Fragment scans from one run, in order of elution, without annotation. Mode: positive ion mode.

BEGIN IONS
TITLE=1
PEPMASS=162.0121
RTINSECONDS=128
84.966 270
97.003 135
102.974 123
104.003 305
106.970 123
115.975 160
117.012 88
118.951 150
122.070 85
133.986 608
134.983 133
142.991 999
151.995 88
152.961 98
END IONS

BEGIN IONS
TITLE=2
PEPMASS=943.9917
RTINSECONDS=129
135.008 64
516.506 81
547.306 61
629.212 98
655.334 67
657.194 142
661.073 105
703.316 95
716.665 81
718.346 78
733.118 61
786.548 61
809.962 67
943.991 999
END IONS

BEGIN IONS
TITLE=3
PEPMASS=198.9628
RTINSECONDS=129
81.080 53
84.967 171
88.956 42
128.954 46
134.950 51
152.960 206
156.968 125
158.973 83
174.979 999
175.975 71
176.988 139
188.982 58
192.988 68
194.991 128
END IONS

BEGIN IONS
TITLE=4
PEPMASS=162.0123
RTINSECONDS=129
84.968 290
93.030 129
95.001 327
97.016 212
104.004 667
113.004 309
115.978 193
123.011 161
133.985 824
134.981 166
136.950 170
142.990 999
143.988 161
151.996 147
END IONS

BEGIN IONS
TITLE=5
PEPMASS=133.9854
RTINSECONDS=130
79.007 240
79.993 137
91.061 170
94.999 292
97.963 207
104.001 718
106.967 130
115.981 159
116.938 141
117.078 100
122.103 130
123.000 85
124.981 440
133.986 999
END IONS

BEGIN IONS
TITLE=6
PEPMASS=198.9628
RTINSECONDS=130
78.998 61
97.002 77
97.016 83
125.006 88
125.977 56
138.968 68
140.967 64
156.948 61
156.968 181
158.976 106
174.979 999
176.986 207
192.989 168
194.995 67
END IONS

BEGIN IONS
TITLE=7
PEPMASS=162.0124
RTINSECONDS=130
84.968 483
95.000 164
97.002 210
104.004 470
114.011 197
116.941 126
120.957 176
123.008 143
124.980 449
133.985 902
134.116 118
142.988 999
149.051 147
152.955 164
END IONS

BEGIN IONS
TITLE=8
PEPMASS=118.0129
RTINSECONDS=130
78.992 111
84.972 41
85.024 46
85.989 70
90.951 38
92.038 60
94.998 188
95.986 58
97.002 237
104.002 999
105.000 52
105.022 46
113.007 38
115.013 112
END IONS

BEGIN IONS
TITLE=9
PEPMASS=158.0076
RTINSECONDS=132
79.004 262
85.998 84
90.956 95
97.014 453
106.999 186
107.957 99
108.967 66
115.974 130
116.978 87
125.010 145
133.986 155
134.949 73
140.969 66
142.992 999
END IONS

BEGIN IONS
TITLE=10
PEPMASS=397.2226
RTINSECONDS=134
83.066 131
84.052 594
84.089 999
85.089 135
86.104 847
95.067 159
102.062 212
110.078 603
115.056 188
120.088 181
129.108 479
136.083 136
244.132 105
292.883 99
END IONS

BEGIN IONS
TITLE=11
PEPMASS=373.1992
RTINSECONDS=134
83.065 136
84.052 732
84.088 698
86.103 393
101.077 134
102.061 391
110.076 999
112.091 148
116.076 140
120.087 433
127.094 148
129.108 152
181.101 231
354.888 367
END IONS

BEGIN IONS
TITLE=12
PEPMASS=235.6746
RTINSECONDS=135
83.069 155
84.088 999
86.103 963
107.055 267
110.084 216
121.045 184
167.922 177
169.939 303
184.916 159
186.941 220
201.929 173
203.943 408
204.952 278
213.927 238
END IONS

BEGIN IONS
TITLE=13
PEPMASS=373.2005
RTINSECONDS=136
84.052 782
84.089 999
85.090 174
86.103 949
102.062 259
110.077 513
111.076 150
112.086 161
116.073 293
120.087 662
129.105 254
136.082 191
159.096 152
354.890 271
END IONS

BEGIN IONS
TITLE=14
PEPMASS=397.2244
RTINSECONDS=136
84.051 535
84.088 999
86.103 691
87.066 92
101.078 90
102.058 177
110.077 341
120.087 440
124.046 92
129.107 436
147.120 93
148.088 123
159.072 102
338.164 93
END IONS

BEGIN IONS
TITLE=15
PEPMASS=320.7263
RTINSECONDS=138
83.069 104
84.054 113
84.089 999
85.090 164
86.104 823
87.105 209
110.077 304
120.087 366
129.109 140
142.070 113
143.122 164
159.100 111
244.171 146
248.949 109
END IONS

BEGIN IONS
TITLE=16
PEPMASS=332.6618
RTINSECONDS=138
84.050 282
84.087 589
86.104 999
91.062 521
101.077 226
110.075 781
119.058 218
120.088 824
129.107 248
135.073 235
136.081 922
156.080 418
173.135 286
184.962 235
END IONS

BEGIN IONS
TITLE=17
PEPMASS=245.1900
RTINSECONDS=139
77.012 99
79.067 93
84.089 249
85.036 552
86.041 96
86.103 999
87.106 175
102.977 91
109.073 108
120.090 82
140.149 91
142.128 102
159.184 119
161.009 91
END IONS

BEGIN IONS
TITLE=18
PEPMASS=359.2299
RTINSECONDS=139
84.051 252
84.089 470
86.104 999
87.064 184
110.031 199
110.077 248
127.091 180
129.111 263
141.103 188
143.126 195
157.021 222
159.095 218
246.157 199
251.029 229
END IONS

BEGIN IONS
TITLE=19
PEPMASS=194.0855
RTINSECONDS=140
74.984 36
76.048 89
84.089 72
91.062 999
98.000 43
107.056 101
128.993 37
135.050 280
138.098 38
139.012 47
150.068 38
154.991 48
155.041 36
174.974 52
END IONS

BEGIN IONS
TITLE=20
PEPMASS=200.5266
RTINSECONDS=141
77.014 229
79.011 168
79.058 212
85.097 147
90.956 192
109.083 175
116.981 243
128.151 359
128.954 147
158.978 233
174.989 226
176.985 999
178.982 178
194.997 387
END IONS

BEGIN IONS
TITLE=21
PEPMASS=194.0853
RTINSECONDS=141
76.049 126
86.999 55
91.061 999
96.088 70
98.973 51
107.056 190
108.086 51
110.065 64
125.093 55
128.068 47
135.049 245
136.982 55
137.075 51
170.966 49
END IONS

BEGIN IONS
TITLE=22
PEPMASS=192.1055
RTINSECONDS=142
79.033 73
91.062 109
93.029 46
105.077 37
107.080 83
134.060 65
135.049 135
146.999 43
149.090 72
150.098 213
151.102 76
181.076 71
187.029 40
192.107 999
END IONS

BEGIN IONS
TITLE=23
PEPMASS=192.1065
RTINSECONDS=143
91.062 350
105.075 111
106.069 180
107.054 290
107.079 187
108.088 146
123.995 99
134.063 198
135.051 354
149.087 194
150.097 276
151.100 158
174.031 90
192.107 999
END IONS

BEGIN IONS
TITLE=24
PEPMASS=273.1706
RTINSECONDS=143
84.090 140
118.072 163
130.081 108
139.023 93
157.029 99
163.033 117
168.991 122
173.008 102
202.035 93
226.130 93
234.956 402
236.944 96
242.277 128
273.171 999
END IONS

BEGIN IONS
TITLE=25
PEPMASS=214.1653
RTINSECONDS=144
77.047 100
84.968 999
93.046 212
95.016 115
95.059 113
97.071 107
100.037 118
102.976 152
129.053 142
139.020 97
144.001 163
158.930 123
169.027 173
174.971 110
END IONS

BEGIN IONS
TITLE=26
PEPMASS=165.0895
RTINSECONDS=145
84.967 999
95.016 289
97.001 107
99.006 107
99.027 107
102.976 438
103.013 107
105.051 117
112.024 101
116.973 104
120.983 169
133.982 211
151.048 104
151.995 136
END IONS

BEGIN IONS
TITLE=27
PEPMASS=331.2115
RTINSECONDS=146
82.971 85
86.101 117
93.060 102
150.978 122
170.948 107
179.029 85
179.098 85
184.964 145
210.164 87
231.056 102
247.094 90
262.917 85
321.203 85
331.214 999
END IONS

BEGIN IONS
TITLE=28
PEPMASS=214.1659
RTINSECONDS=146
79.031 270
79.063 119
84.967 999
95.020 130
102.977 390
118.084 133
120.990 188
124.092 130
125.992 177
133.035 105
151.069 115
153.114 115
158.038 105
186.995 115
END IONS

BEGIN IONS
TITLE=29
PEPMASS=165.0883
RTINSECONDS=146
84.967 999
94.996 130
101.028 126
102.976 191
103.014 436
104.026 130
107.072 168
115.975 142
120.084 149
124.092 134
124.984 245
133.993 153
134.985 153
135.986 260
END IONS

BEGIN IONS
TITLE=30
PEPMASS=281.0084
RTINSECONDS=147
86.101 110
97.017 213
121.074 148
150.984 167
176.046 144
177.017 388
177.984 125
185.054 122
186.996 122
193.977 152
215.929 133
234.960 122
235.002 999
275.040 118
END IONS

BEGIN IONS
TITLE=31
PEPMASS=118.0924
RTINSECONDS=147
76.942 96
85.991 86
94.950 139
94.998 182
95.955 53
97.002 291
104.945 73
105.047 79
112.964 69
115.016 146
118.092 999
END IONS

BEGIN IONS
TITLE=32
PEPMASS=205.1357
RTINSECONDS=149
77.013 76
84.098 80
84.967 132
95.012 82
102.039 71
107.004 91
107.068 71
108.051 95
137.047 67
149.101 82
178.057 69
178.125 166
193.039 74
205.136 999
END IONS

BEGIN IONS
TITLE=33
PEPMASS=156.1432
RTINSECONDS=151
86.011 296
93.045 92
94.996 139
95.015 999
95.093 110
96.016 157
103.013 170
104.020 196
115.970 160
127.133 118
132.976 102
141.059 196
142.990 144
152.998 154
END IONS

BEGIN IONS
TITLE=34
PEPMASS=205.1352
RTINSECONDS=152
84.967 258
87.000 84
95.015 81
102.977 81
116.917 84
121.004 100
124.997 69
133.004 120
142.002 136
156.978 103
168.988 198
171.019 79
181.039 69
205.137 999
END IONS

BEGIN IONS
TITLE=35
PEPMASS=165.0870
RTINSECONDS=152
84.967 999
86.016 56
87.009 58
91.057 65
95.017 344
98.027 71
102.977 102
115.082 71
121.076 92
142.987 71
144.003 102
151.026 67
151.080 152
153.097 65
END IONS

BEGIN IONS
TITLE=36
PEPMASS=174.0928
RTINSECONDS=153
79.004 195
79.028 185
93.017 96
95.016 999
96.035 102
98.032 125
99.012 185
114.042 92
122.025 214
126.995 109
127.005 129
143.079 119
145.092 119
151.069 109
END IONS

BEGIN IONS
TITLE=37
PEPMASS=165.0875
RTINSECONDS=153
84.967 999
86.012 165
94.009 182
95.016 822
100.027 82
102.976 137
115.013 91
116.041 82
120.990 133
133.958 100
145.976 91
150.059 84
150.978 238
152.994 79
END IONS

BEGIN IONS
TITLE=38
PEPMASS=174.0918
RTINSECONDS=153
77.006 184
84.968 184
86.011 599
88.020 236
95.016 999
96.014 271
104.016 277
108.967 210
122.028 451
134.987 307
151.076 661
155.045 266
171.001 200
171.966 200
END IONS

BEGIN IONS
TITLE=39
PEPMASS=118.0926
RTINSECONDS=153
76.941 232
77.943 54
91.056 114
94.950 186
95.024 173
97.001 68
104.006 232
112.957 164
118.092 999
END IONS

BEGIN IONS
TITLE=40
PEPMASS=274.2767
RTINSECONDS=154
84.967 89
86.104 45
88.083 238
89.091 45
106.094 175
116.062 41
155.001 60
160.992 51
186.994 49
207.094 40
234.953 64
239.946 45
256.270 111
274.277 999
END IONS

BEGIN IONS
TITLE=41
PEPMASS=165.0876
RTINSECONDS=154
77.996 107
84.967 999
85.990 88
86.009 208
91.062 95
95.014 372
102.977 637
104.021 88
107.091 107
116.975 186
120.054 95
123.044 192
131.983 104
154.991 91
END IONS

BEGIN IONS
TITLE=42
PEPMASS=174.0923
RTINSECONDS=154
79.027 145
86.010 139
93.021 203
95.016 999
99.010 99
111.090 70
122.024 89
123.992 70
145.081 70
151.078 135
152.994 129
159.025 83
160.081 72
170.969 115
END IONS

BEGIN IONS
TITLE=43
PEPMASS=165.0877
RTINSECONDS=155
77.006 111
79.060 97
84.968 999
86.014 222
91.065 117
95.017 707
102.025 70
102.977 92
116.974 70
120.039 80
120.988 78
126.995 74
146.084 68
150.979 171
END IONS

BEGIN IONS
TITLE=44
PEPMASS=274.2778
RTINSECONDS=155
79.062 82
84.967 86
88.083 194
89.087 73
104.987 101
106.091 88
107.028 84
111.052 73
120.093 86
148.084 79
170.975 79
175.002 75
186.999 97
274.278 999
END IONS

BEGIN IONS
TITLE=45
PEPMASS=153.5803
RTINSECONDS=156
77.006 132
86.011 444
93.018 123
93.072 84
95.017 999
102.026 158
104.004 211
108.971 150
113.971 150
115.014 84
132.968 172
133.010 326
142.020 101
147.004 114
END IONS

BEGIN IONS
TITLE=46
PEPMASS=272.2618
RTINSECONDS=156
79.062 363
81.077 106
82.073 125
83.094 183
84.967 120
91.063 163
93.078 183
95.092 142
202.964 118
224.242 156
236.245 406
254.253 999
255.256 207
272.264 118
END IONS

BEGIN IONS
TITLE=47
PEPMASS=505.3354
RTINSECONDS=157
89.021 57
90.956 49
96.051 49
143.995 59
184.076 54
240.804 55
305.866 54
315.027 49
359.864 85
385.693 71
387.168 57
465.035 54
503.313 191
505.337 999
END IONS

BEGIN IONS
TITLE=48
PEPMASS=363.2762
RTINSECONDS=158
119.004 130
121.020 234
137.015 338
141.010 86
153.010 488
154.010 137
155.024 180
156.984 112
157.003 198
171.019 999
172.019 188
173.014 102
231.134 89
293.106 97
END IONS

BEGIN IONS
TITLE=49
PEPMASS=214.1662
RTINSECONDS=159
75.033 148
77.014 168
77.048 88
79.029 999
80.026 75
84.967 277
93.043 97
95.023 102
97.037 47
97.054 55
99.071 108
102.046 59
102.978 68
107.059 49
END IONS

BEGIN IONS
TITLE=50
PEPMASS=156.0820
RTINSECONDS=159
77.007 133
86.010 269
95.017 999
96.019 63
97.012 98
104.017 90
116.975 88
124.062 83
128.114 92
134.984 120
136.954 65
141.010 114
141.058 116
156.082 171
END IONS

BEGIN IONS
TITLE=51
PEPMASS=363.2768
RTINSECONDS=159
84.969 159
91.060 101
119.004 157
121.021 343
137.013 241
143.976 73
153.008 335
155.025 358
157.003 224
171.021 999
172.013 92
189.978 78
247.111 82
251.152 117
END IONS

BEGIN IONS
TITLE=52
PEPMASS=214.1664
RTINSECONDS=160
75.035 103
77.015 68
77.049 146
79.029 999
80.028 64
84.968 370
85.054 54
93.043 73
95.023 90
111.071 69
117.079 85
155.132 61
173.140 55
191.152 74
END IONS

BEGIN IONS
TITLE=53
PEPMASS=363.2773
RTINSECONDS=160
75.034 107
117.075 122
121.018 174
136.066 110
137.014 855
152.880 130
153.008 234
155.024 961
157.001 319
171.019 999
172.019 202
172.995 112
173.016 194
251.156 229
END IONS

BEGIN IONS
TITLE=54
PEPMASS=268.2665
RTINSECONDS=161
79.061 227
80.059 65
81.078 224
82.072 144
93.079 131
95.092 139
96.086 175
105.077 90
110.103 114
157.005 67
220.913 75
238.260 98
250.254 239
268.267 999
END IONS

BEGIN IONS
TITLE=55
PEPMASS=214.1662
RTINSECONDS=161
75.034 138
77.011 193
79.029 999
84.967 570
85.055 92
86.008 111
95.023 75
95.093 87
102.978 174
117.080 231
147.089 79
155.130 165
191.150 123
194.958 92
END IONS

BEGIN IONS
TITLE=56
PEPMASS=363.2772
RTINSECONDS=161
119.002 165
121.020 452
137.014 427
138.012 139
139.027 210
153.009 240
155.003 82
155.024 634
157.002 178
171.020 999
172.021 82
194.953 94
251.154 96
363.275 189
END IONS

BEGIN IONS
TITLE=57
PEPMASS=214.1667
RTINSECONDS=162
75.034 134
77.013 261
77.049 139
79.028 999
80.030 157
81.027 93
84.967 423
95.023 123
102.977 90
117.080 206
127.107 92
131.091 100
174.048 81
191.148 127
END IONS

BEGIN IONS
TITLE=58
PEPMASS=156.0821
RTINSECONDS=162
74.942 78
77.010 78
79.028 74
86.011 161
95.016 999
96.014 68
97.014 68
104.018 100
114.960 135
128.993 72
142.988 72
149.970 82
151.078 180
156.083 74
END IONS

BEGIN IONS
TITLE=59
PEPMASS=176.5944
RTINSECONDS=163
77.006 243
86.012 466
95.016 999
133.066 80
134.986 80
142.071 295
148.999 58
150.978 60
151.077 320
152.996 123
155.013 60
159.019 133
168.991 66
173.036 72
END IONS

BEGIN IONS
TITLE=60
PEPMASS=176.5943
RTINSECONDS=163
77.008 167
86.012 322
95.017 999
102.022 134
115.057 139
116.038 86
116.974 101
130.055 69
142.073 242
150.976 88
151.078 386
152.996 100
159.018 135
173.037 138
END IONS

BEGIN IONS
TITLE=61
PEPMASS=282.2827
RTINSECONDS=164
79.061 313
81.076 210
82.072 171
86.066 168
91.057 197
133.073 193
139.123 129
173.928 103
193.914 119
211.202 119
226.154 119
252.271 377
264.264 380
282.280 999
END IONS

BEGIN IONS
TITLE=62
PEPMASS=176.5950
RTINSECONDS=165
77.006 123
79.030 56
86.012 195
95.016 999
102.023 41
104.022 56
115.057 42
116.975 50
132.966 56
134.981 47
142.074 41
151.077 87
152.990 48
159.019 58
END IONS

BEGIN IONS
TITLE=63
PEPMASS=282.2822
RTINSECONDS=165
79.068 124
81.076 390
82.071 409
91.059 120
95.090 143
100.081 149
190.966 149
204.013 124
211.218 127
234.999 127
252.270 450
264.264 333
269.923 152
282.283 999
END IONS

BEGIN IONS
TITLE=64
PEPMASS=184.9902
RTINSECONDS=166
77.015 213
83.060 82
84.968 254
102.961 198
106.038 131
116.979 999
117.983 191
118.973 236
126.972 146
130.003 90
142.059 101
161.975 112
174.982 82
183.112 127
END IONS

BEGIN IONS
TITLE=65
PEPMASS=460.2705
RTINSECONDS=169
79.063 53
81.077 43
91.060 119
95.091 38
102.980 36
105.077 64
107.091 485
108.093 40
119.068 61
119.091 999
120.095 80
133.072 39
135.085 259
415.215 38
END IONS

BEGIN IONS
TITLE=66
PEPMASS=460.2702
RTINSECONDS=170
79.061 75
83.056 83
85.037 38
91.060 95
104.119 43
105.076 85
107.091 447
119.067 120
119.092 999
135.085 219
184.081 38
265.151 38
282.150 38
415.207 38
END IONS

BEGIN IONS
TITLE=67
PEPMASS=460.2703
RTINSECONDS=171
85.076 110
91.061 274
99.049 106
107.091 493
117.077 83
119.092 999
120.092 101
135.086 336
136.087 99
154.946 221
157.016 101
159.993 106
172.956 106
190.970 104
END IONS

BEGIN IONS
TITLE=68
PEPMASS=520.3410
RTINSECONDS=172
86.104 397
98.991 45
104.114 41
125.006 450
184.078 999
185.081 59
520.340 51
END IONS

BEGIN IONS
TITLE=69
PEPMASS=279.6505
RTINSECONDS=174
81.077 201
86.103 759
98.990 235
104.113 999
125.006 503
131.007 205
136.937 639
154.947 561
172.958 545
180.962 252
184.078 933
190.968 595
198.972 332
216.984 313
END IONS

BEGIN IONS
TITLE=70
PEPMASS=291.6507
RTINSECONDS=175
86.104 999
91.061 176
104.114 842
118.927 264
125.006 572
136.937 439
154.946 446
162.952 263
172.958 500
180.964 217
184.078 517
190.967 608
198.971 454
216.985 349
END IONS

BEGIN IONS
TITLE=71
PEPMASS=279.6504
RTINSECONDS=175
81.078 204
86.104 959
104.114 999
112.997 228
118.927 211
125.006 414
136.937 729
154.947 665
172.956 500
180.961 266
184.078 557
190.968 578
198.973 391
216.982 385
END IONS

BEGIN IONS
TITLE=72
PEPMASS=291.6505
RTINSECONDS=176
79.062 209
86.104 902
104.114 999
105.050 211
118.928 315
125.007 468
136.937 433
154.946 506
172.957 392
180.962 241
184.078 635
190.966 619
198.973 266
216.984 300
END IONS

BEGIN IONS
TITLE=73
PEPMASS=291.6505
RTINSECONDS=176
79.062 180
86.103 758
91.060 443
98.991 179
104.114 999
105.052 204
125.008 257
136.937 445
154.947 475
172.958 535
184.078 726
190.967 472
198.974 220
216.982 397
END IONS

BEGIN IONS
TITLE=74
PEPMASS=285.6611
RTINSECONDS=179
86.104 535
104.115 999
112.997 239
118.923 288
125.008 317
136.936 304
154.950 623
172.957 939
180.962 317
184.078 838
190.969 703
198.971 223
210.978 267
216.982 402
END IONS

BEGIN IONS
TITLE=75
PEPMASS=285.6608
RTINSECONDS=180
86.104 681
104.114 933
112.999 360
125.001 221
131.007 404
136.937 750
154.947 709
162.944 225
172.955 698
174.990 225
184.077 999
190.966 650
198.968 273
216.978 373
END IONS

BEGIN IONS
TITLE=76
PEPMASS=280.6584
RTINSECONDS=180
86.104 467
104.113 308
118.925 322
125.006 357
131.008 156
136.937 700
154.947 905
172.957 999
180.960 213
184.078 497
190.967 899
198.972 248
228.980 145
240.100 150
END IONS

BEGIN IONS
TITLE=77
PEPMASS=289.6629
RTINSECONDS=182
79.063 202
86.105 491
98.990 262
104.114 999
125.008 407
131.007 457
154.946 342
172.956 559
180.958 205
184.077 631
190.965 537
198.972 234
199.943 335
216.986 214
END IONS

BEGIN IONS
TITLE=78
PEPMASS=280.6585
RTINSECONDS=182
86.104 411
104.114 520
118.927 308
125.006 303
131.007 175
136.937 750
154.947 899
172.957 965
180.962 168
184.076 430
190.967 999
198.971 175
210.971 167
216.983 356
END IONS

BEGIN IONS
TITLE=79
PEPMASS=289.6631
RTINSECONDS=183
81.077 848
86.104 622
102.097 429
104.114 853
125.002 589
136.937 599
149.016 481
154.948 985
172.956 759
184.079 999
190.966 551
198.976 344
199.940 495
216.980 730
END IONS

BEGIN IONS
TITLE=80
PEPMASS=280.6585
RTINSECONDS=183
86.104 607
104.113 640
112.997 151
118.926 240
125.006 276
131.008 129
136.937 762
154.946 877
172.957 999
180.962 200
184.079 454
190.967 927
198.971 211
216.982 311
END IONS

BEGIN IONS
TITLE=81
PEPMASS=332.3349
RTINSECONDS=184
91.061 999
92.065 66
104.114 44
136.934 35
140.126 41
154.942 82
165.131 44
172.964 41
190.957 53
211.068 35
217.133 37
240.271 179
272.877 63
332.334 215
END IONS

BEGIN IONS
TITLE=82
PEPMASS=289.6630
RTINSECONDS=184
86.104 492
104.112 405
125.008 534
134.021 216
136.936 441
139.039 183
154.945 366
172.953 426
184.076 999
190.967 519
198.964 225
216.983 375
240.103 213
272.975 204
END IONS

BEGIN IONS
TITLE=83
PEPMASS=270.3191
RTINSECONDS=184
85.110 81
102.928 55
118.928 87
136.937 136
141.999 44
149.134 43
154.947 135
163.957 48
172.956 111
190.967 103
194.955 41
228.976 51
255.768 47
270.318 999
END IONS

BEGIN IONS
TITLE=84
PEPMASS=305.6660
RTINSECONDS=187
79.064 391
86.105 565
91.062 304
105.077 285
125.007 943
131.009 323
136.937 267
162.952 335
172.956 627
180.962 292
184.080 999
190.968 912
192.917 273
234.984 304
END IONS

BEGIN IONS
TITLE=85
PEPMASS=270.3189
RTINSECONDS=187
85.108 103
102.929 132
104.111 147
112.996 79
115.007 62
118.927 188
136.936 469
154.946 372
172.956 467
173.921 149
190.968 512
200.984 83
217.142 70
270.317 999
END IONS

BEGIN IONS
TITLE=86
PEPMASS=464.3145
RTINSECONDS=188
79.063 174
81.076 194
83.092 156
84.089 598
93.076 112
95.093 249
98.990 642
109.106 103
125.005 200
292.303 999
293.302 259
310.313 199
390.277 178
464.309 657
END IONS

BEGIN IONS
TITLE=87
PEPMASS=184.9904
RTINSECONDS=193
76.961 106
77.946 147
79.030 102
84.951 90
84.968 237
114.963 102
116.978 999
117.981 151
126.995 106
142.993 143
148.971 135
155.977 119
178.987 115
179.990 102
END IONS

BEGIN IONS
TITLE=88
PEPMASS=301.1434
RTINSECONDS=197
104.110 200
136.937 443
154.943 551
156.853 214
172.955 702
180.962 239
184.079 229
190.965 999
192.965 200
210.974 443
216.980 219
228.984 239
246.994 219
266.958 244
END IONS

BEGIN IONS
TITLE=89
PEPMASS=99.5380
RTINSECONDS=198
74.947 67
79.027 75
88.013 285
89.007 55
92.956 110
96.018 57
97.017 999
98.014 183
END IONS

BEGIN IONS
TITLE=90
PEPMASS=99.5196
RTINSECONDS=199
74.920 84
74.933 130
74.944 95
77.023 153
88.012 705
88.036 221
90.954 65
92.957 65
93.963 92
97.015 999
97.037 111
END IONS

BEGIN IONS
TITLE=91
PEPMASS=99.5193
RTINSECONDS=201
74.944 194
79.026 58
84.007 87
88.011 310
89.013 101
92.956 185
93.959 67
97.017 999
98.014 229
END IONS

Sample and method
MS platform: impact
Study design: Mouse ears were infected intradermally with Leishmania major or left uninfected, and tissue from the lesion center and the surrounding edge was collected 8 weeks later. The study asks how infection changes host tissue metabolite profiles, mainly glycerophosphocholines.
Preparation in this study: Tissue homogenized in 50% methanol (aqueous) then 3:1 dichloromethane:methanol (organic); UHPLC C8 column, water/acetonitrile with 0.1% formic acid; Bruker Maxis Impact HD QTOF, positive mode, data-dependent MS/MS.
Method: organic extract, LC-MS positive
Run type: pooled QC
Data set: Leishmania major ear infection Apr 2017
Keywords: cutaneous leishmaniasis, ear
